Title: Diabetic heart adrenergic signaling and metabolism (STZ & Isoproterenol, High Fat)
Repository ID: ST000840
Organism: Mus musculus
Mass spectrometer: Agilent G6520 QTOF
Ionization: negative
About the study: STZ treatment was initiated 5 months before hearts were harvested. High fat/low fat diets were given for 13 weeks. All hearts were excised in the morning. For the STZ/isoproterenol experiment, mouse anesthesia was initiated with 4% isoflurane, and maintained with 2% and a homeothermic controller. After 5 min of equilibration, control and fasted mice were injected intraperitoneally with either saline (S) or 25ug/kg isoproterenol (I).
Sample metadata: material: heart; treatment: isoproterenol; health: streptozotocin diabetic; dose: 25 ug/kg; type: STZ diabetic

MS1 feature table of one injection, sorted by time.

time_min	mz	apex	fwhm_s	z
10.84	99.001	1.3e3	8	-
10.84	302.119	1.1e3	10	-
10.84	246.965	8.7e2	17	-
10.86	126.009	1.9e3	11	-
10.86	847.463	1.1e3	15	-
10.86	628.517	8.4e2	8	-
10.87	441.108	1.3e3	10	1
10.87	302.044	1.2e3	18	-
10.87	784.458	1.1e3	76	-
10.87	258.075	1.0e3	5	-
10.87	832.552	9.6e2	14	-
10.87	165.044	8.9e2	9	-
10.89	878.558	1.6e3	12	1
10.89	74.020	1.2e3	10	-
10.91	820.438	1.9e3	67	-
10.91	243.088	1.5e3	4	-
10.91	819.546	1.2e3	6	-
10.91	400.034	1.1e3	4	-
10.91	215.086	9.2e2	4	-
10.92	160.051	2.7e3	10	-
10.92	327.215	8.3e2	27	-
10.94	144.021	2.1e3	10	-
10.94	256.221	9.0e2	20	-
10.95	216.076	2.1e3	15	-
10.95	300.025	1.9e3	10	-
10.95	176.973	1.7e3	52	-
10.95	632.230	1.1e3	14	-
10.95	845.525	9.6e2	8	-
10.97	298.029	4.4e3	13	-
10.97	225.080	3.2e3	11	-
10.97	315.109	2.3e3	11	-
10.97	558.342	1.8e3	15	1
10.97	974.579	1.8e3	18	1
10.97	373.110	1.4e3	13	-
10.97	116.027	1.4e3	15	-
10.97	357.985	1.2e3	9	-
10.97	517.135	1.2e3	8	-
10.97	330.118	1.2e3	5	-
10.97	765.512	1.1e3	26	-
10.97	303.059	9.8e2	12	-
10.97	769.462	9.2e2	31	-
10.97	73.024	9.2e2	9	-
10.97	379.966	8.4e2	13	-
10.99	459.178	2.5e3	7	1
10.99	304.052	2.4e3	11	-
10.99	320.011	1.8e3	11	-
10.99	679.248	1.6e3	9	1
10.99	355.987	1.6e3	11	-
10.99	400.038	1.5e3	11	-
10.99	138.008	1.5e3	10	-
10.99	1051.658	1.3e3	9	1
10.99	256.223	1.2e3	87	-
10.99	547.160	1.1e3	7	-
10.99	609.115	1.0e3	7	-
10.99	678.253	9.2e2	10	-
10.99	785.451	9.0e2	9	1
10.99	377.971	8.4e2	12	-
11.00	262.053	2.7e3	11	-
11.00	334.006	2.5e3	11	1
11.00	451.160	1.9e3	13	-
11.00	420.108	9.3e2	8	-
11.02	164.968	1.6e3	27	-
11.02	470.142	1.6e3	7	1
11.02	172.069	1.3e3	6	-
11.02	280.062	1.0e3	7	-
11.02	833.512	8.5e2	30	-
11.04	239.102	3.4e3	18	-
11.04	204.960	9.5e2	8	-
11.04	198.949	9.3e2	38	-
11.05	536.188	1.4e3	8	-
11.05	959.941	1.1e3	24	-
11.05	425.094	9.9e2	8	-
11.07	331.078	1.5e3	8	-
11.07	819.552	1.4e3	126	-
11.07	304.845	1.2e3	10	-
11.07	367.054	9.0e2	12	-
11.09	344.836	8.6e2	10	-
11.10	413.068	1.4e3	8	-
11.10	769.459	9.5e2	38	-
11.12	217.106	2.8e3	11	-
11.14	844.524	1.4e3	9	-
11.17	185.983	4.2e3	8	-
11.17	774.503	1.9e3	81	-
11.17	189.999	1.1e3	10	-
11.17	187.980	1.1e3	9	-
11.17	890.523	9.0e2	15	-
11.19	207.964	2.0e3	9	-
11.19	111.011	2.0e3	8	-
11.19	304.843	1.1e3	12	-
11.19	829.471	1.1e3	73	-
11.19	413.073	1.0e3	6	-
11.19	255.970	8.6e2	12	-
11.20	749.492	1.3e3	46	-
11.22	187.033	1.2e3	9	-
11.22	136.881	1.0e3	18	-
11.22	247.031	9.8e2	8	-
11.22	865.548	9.6e2	64	-
11.25	628.518	8.7e2	42	-
11.25	519.090	8.5e2	25	-
11.27	820.540	1.2e3	30	-
11.27	248.959	1.1e3	39	-
11.29	182.911	8.5e2	22	-
11.30	470.085	1.2e3	26	-
11.32	773.501	3.7e3	79	-
11.32	176.035	1.2e3	32	-
11.35	149.035	1.2e3	10	-
11.35	136.883	1.2e3	54	-
11.35	421.207	1.2e3	63	-
11.35	791.543	9.0e2	31	-
11.37	451.071	2.9e3	39	1
11.37	307.091	2.0e3	18	-
11.37	325.018	8.5e2	12	-
11.39	468.085	1.3e3	36	-
11.39	959.937	1.2e3	7	-
11.39	178.049	1.1e3	31	-
11.39	275.090	9.1e2	8	-
11.40	790.504	2.1e3	225	-
11.40	195.074	2.0e3	25	-
11.40	864.542	1.6e3	106	-
11.40	173.018	1.3e3	9	-
11.40	159.000	1.0e3	7	-
11.44	131.074	4.6e3	28	-
11.44	219.090	1.3e3	10	-
11.44	253.031	8.8e2	19	-
11.44	450.073	8.6e2	40	-
11.45	146.038	2.7e3	9	-
11.45	231.051	2.3e3	28	-
11.45	846.476	1.5e3	38	-
11.45	233.043	1.5e3	16	-
11.45	832.543	1.1e3	52	-
11.45	765.504	1.0e3	19	-
11.45	847.470	8.7e2	18	-
11.47	195.799	1.2e3	54	-
11.47	248.044	8.5e2	9	-
11.49	322.061	1.0e3	10	-
11.50	635.183	1.1e3	131	1
11.50	699.454	8.9e2	21	-
11.52	103.033	3.5e3	12	-
11.52	865.541	9.3e2	17	-
11.54	256.841	8.6e2	27	-
11.55	765.509	1.2e3	42	-
11.55	443.113	1.1e3	53	-
11.55	806.463	8.5e2	19	-
11.57	820.537	1.2e3	46	-
11.58	147.056	2.3e3	12	-
11.60	203.054	9.4e2	11	-
11.63	746.483	3.0e3	177	-
11.63	959.941	1.3e3	53	-
11.63	229.997	1.2e3	11	-
11.65	134.886	2.5e3	95	-
11.65	154.936	1.5e3	58	-
11.65	230.137	1.4e3	13	-
11.67	204.076	3.1e3	21	-
11.67	247.028	1.3e3	8	-
11.70	252.050	1.5e3	23	-
11.70	199.061	1.2e3	11	-
11.70	327.216	9.4e2	35	-
11.70	105.011	8.2e2	12	-
11.72	818.550	2.6e3	147	-
11.72	197.796	1.1e3	44	-
11.72	519.086	1.1e3	23	-
11.73	821.438	8.4e2	39	-
11.75	265.079	2.1e3	13	-
11.75	180.926	9.6e2	12	-
11.77	189.076	1.4e3	27	-
11.77	214.854	9.1e2	13	-
11.78	262.859	1.5e3	22	-
11.78	208.972	1.3e3	3	-
11.80	110.063	1.1e3	16	-
11.80	230.958	1.1e3	10	-
11.85	283.045	1.2e3	13	-
11.87	172.996	4.0e3	13	-
11.87	208.973	1.6e3	8	-
11.87	325.022	1.0e3	9	-
11.87	246.098	8.4e2	11	-
11.88	248.955	1.1e3	10	-
11.88	263.042	1.0e3	6	-
11.88	150.009	8.9e2	11	-
11.90	262.864	1.2e3	5	-
11.92	188.968	2.3e3	11	-
11.92	196.890	1.0e3	27	-
11.97	846.489	9.5e2	29	-
11.98	180.937	1.1e3	10	-
11.98	806.461	8.4e2	6	-
12.02	280.831	1.0e3	19	-
12.02	421.208	8.3e2	12	-
12.03	156.979	1.4e3	15	-
12.05	196.897	9.6e2	15	-
12.05	248.959	9.5e2	12	-
12.07	792.543	1.1e3	152	-
12.08	204.901	4.0e3	135	-
12.08	252.052	3.1e3	49	-
12.08	262.859	1.3e3	17	-
12.10	179.045	1.6e3	17	-
12.10	114.917	8.5e2	15	-
12.18	214.857	1.3e3	44	-
12.18	209.054	9.5e2	8	-
12.18	845.509	8.9e2	14	-
12.20	296.805	1.3e3	18	-
12.20	342.812	1.1e3	26	-
12.21	381.065	4.6e3	9	-
12.21	278.042	2.0e3	7	-
12.21	180.940	9.3e2	18	-
12.21	238.990	9.1e2	11	-
12.23	380.072	1.5e3	7	-
12.23	233.035	1.3e3	9	-
12.23	336.793	1.1e3	56	-
12.23	334.799	9.6e2	17	-
12.23	309.008	8.8e2	6	-
12.23	117.007	8.8e2	10	-
12.23	75.003	8.4e2	8	-
12.25	270.826	9.8e2	16	-
12.26	241.047	2.5e3	13	-
12.28	204.093	8.5e2	7	-
12.30	248.958	9.7e2	16	-
12.31	280.828	1.1e3	68	-
12.31	155.037	1.0e3	11	-
12.31	286.792	1.0e3	26	-
12.31	264.028	9.2e2	5	-
12.31	249.012	8.5e2	5	-
12.33	836.411	8.3e2	44	-
12.35	216.086	9.4e2	23	-
12.36	154.906	2.8e3	23	-
12.36	256.221	1.0e3	12	-
12.36	354.759	8.4e2	9	-
12.38	165.030	1.5e3	10	-
12.38	820.544	1.0e3	18	-
12.40	288.790	1.1e3	100	-
12.40	282.987	1.1e3	8	-
12.40	864.539	9.7e2	11	1
12.40	152.986	9.1e2	7	-
12.41	108.894	4.4e3	113	-
12.41	378.086	1.6e3	12	-
12.41	416.741	1.1e3	23	-
12.41	325.010	8.5e2	6	-
12.43	170.996	1.5e3	9	-
12.43	862.434	1.4e3	99	-
12.43	304.763	8.3e2	7	-
12.46	334.803	1.0e3	18	-
12.48	217.013	9.0e2	21	-
12.48	864.523	8.7e2	5	-
12.50	290.072	8.7e2	10	-
12.53	233.971	3.4e3	10	-
12.53	219.016	1.3e3	16	-
12.53	196.909	1.2e3	11	-
12.53	489.255	8.6e2	16	-
12.55	156.980	3.3e3	78	-
12.55	203.962	3.3e3	9	-
12.55	308.027	3.1e3	11	1
12.55	344.001	2.5e3	12	-
12.55	384.019	2.0e3	11	-
12.55	419.918	1.3e3	7	-
12.55	167.009	1.1e3	11	-
12.55	217.998	1.0e3	11	-
12.55	573.104	8.9e2	7	-
12.55	435.894	8.8e2	11	-
12.56	187.988	2.6e3	10	-
12.56	361.973	2.5e3	10	-
12.56	344.003	2.5e3	9	-
12.56	611.059	1.2e3	7	-
12.56	151.992	1.2e3	8	-
12.56	368.047	1.1e3	9	-
12.56	472.229	9.1e2	12	-
12.56	345.999	8.6e2	10	-
12.58	312.779	1.4e3	18	-
12.58	215.020	1.3e3	71	-
12.58	326.828	9.6e2	27	-
12.58	417.925	9.4e2	9	-
12.60	529.266	9.3e2	88	1
12.60	360.977	9.2e2	10	-
12.63	307.052	1.7e3	9	-
12.63	180.941	1.2e3	61	-
12.63	363.056	9.5e2	24	-
12.65	181.017	4.4e3	42	-
12.65	110.891	3.4e3	113	-
12.65	312.782	1.2e3	8	-
12.65	426.697	8.5e2	12	-
12.66	792.548	8.6e2	17	-
12.66	354.763	8.5e2	26	-
12.66	172.993	8.4e2	16	-
12.68	165.030	4.0e3	9	-
12.68	278.832	2.5e3	106	-
12.68	515.253	8.4e2	26	-
12.70	864.526	1.1e3	16	-
12.70	172.989	8.6e2	7	-
12.71	352.765	1.7e3	75	-
12.71	212.862	1.3e3	46	-
12.71	416.738	1.1e3	7	-
12.71	302.764	9.5e2	63	-
12.73	225.086	2.2e3	28	-
12.73	193.026	1.2e3	14	-
12.73	196.911	1.2e3	49	-
12.73	214.859	1.0e3	19	-
12.75	111.011	1.4e3	12	-
12.75	871.536	1.4e3	38	-
12.75	386.705	9.0e2	15	-
12.76	276.839	3.0e3	94	-
12.76	443.111	1.8e3	97	-
12.76	260.866	1.4e3	95	-
12.80	350.769	2.0e3	71	-
12.80	230.831	1.6e3	48	-
12.80	287.038	1.6e3	6	-
12.80	370.734	1.3e3	28	-
12.80	230.899	1.1e3	62	-
12.81	296.803	2.1e3	94	-
12.81	114.917	1.6e3	99	-
12.81	774.497	1.1e3	44	-
12.81	366.744	1.0e3	14	-
12.81	112.888	9.3e2	70	-
12.83	384.705	8.4e2	8	-
12.85	441.112	3.2e3	115	1
12.85	308.083	2.9e3	10	1
12.85	342.809	1.7e3	27	-
12.85	192.945	9.7e2	62	-
12.85	360.780	8.5e2	23	-
12.86	156.903	1.6e3	43	-
12.88	310.780	2.5e3	85	-
12.88	366.742	1.2e3	52	-
12.88	94.973	9.6e2	40	-
12.88	135.024	8.6e2	10	-
12.89	374.757	1.5e3	67	-
12.89	304.761	1.0e3	64	-
12.89	434.710	9.9e2	36	-
12.89	262.858	8.5e2	10	-
12.91	222.873	1.9e3	107	-
12.91	228.835	1.6e3	95	-
12.91	819.547	1.0e3	25	-
12.91	172.993	1.0e3	8	-
12.93	294.806	3.8e3	97	-
12.93	292.812	2.6e3	82	-
12.93	342.808	1.6e3	61	-
12.94	131.072	8.4e2	11	-
12.96	312.777	1.8e3	65	-
12.96	188.896	1.3e3	16	-
12.98	145.051	1.6e3	38	-
12.98	432.714	1.3e3	72	-
12.98	140.930	8.5e2	46	-
12.99	290.073	3.6e3	9	-
13.01	794.528	1.0e3	50	-
13.04	114.972	1.6e3	98	-
13.04	864.536	1.0e3	54	-
13.04	489.249	9.2e2	6	-
13.08	195.039	4.3e3	18	1
13.08	358.782	2.3e3	86	-
13.08	959.938	1.3e3	109	-
13.08	334.802	1.1e3	50	-
13.09	416.741	1.1e3	47	-
13.09	433.277	9.3e2	6	-
13.11	60.988	1.9e3	92	-
13.13	214.859	1.1e3	42	-
13.14	238.847	2.8e3	89	-
13.14	368.738	1.8e3	94	-
13.14	188.893	1.7e3	23	-
13.14	336.797	1.0e3	31	-
13.14	414.746	9.3e2	38	-
13.14	434.713	8.5e2	37	-
13.16	72.964	1.4e3	54	-
13.18	871.530	1.2e3	47	-
13.19	819.561	8.3e2	17	-
13.26	489.254	1.0e3	47	-
13.28	260.101	1.4e3	11	-
13.29	307.099	1.9e3	10	-
13.29	325.076	8.9e2	10	-
13.29	172.991	8.7e2	32	-
13.33	116.027	9.9e2	11	-
13.34	132.930	2.7e3	113	-
13.38	248.960	1.1e3	85	-
13.39	270.832	1.2e3	52	-
13.39	405.138	9.9e2	52	-
13.39	192.942	9.4e2	13	-
13.41	304.760	8.6e2	18	-
13.43	230.832	1.4e3	46	-
13.44	188.892	1.3e3	11	-
13.44	461.255	8.5e2	14	-
13.46	212.863	1.4e3	60	-
13.46	487.260	1.3e3	95	-
13.48	196.908	1.0e3	12	-
13.48	470.233	9.9e2	69	-
13.49	230.899	9.8e2	29	-
13.49	260.868	8.9e2	5	-
13.51	844.523	9.5e2	45	-
13.54	503.250	1.1e3	79	-
13.54	180.941	9.4e2	36	-
13.57	134.888	9.4e2	4	-
13.57	370.735	9.2e2	26	-
13.61	193.023	1.4e3	10	-
13.62	193.027	1.1e3	12	-
13.66	247.029	1.1e3	72	-
13.66	260.865	8.9e2	15	-
13.67	407.260	9.4e2	49	-
13.76	204.963	1.1e3	12	-
13.77	333.044	1.2e3	9	-
13.77	134.885	9.5e2	12	-
13.77	196.912	9.5e2	11	-
13.77	461.250	8.5e2	24	-
13.79	215.018	1.0e3	13	-
13.79	357.090	8.7e2	9	-
13.84	248.958	9.9e2	13	-
13.84	470.236	9.7e2	18	-
13.89	307.884	2.5e3	11	-
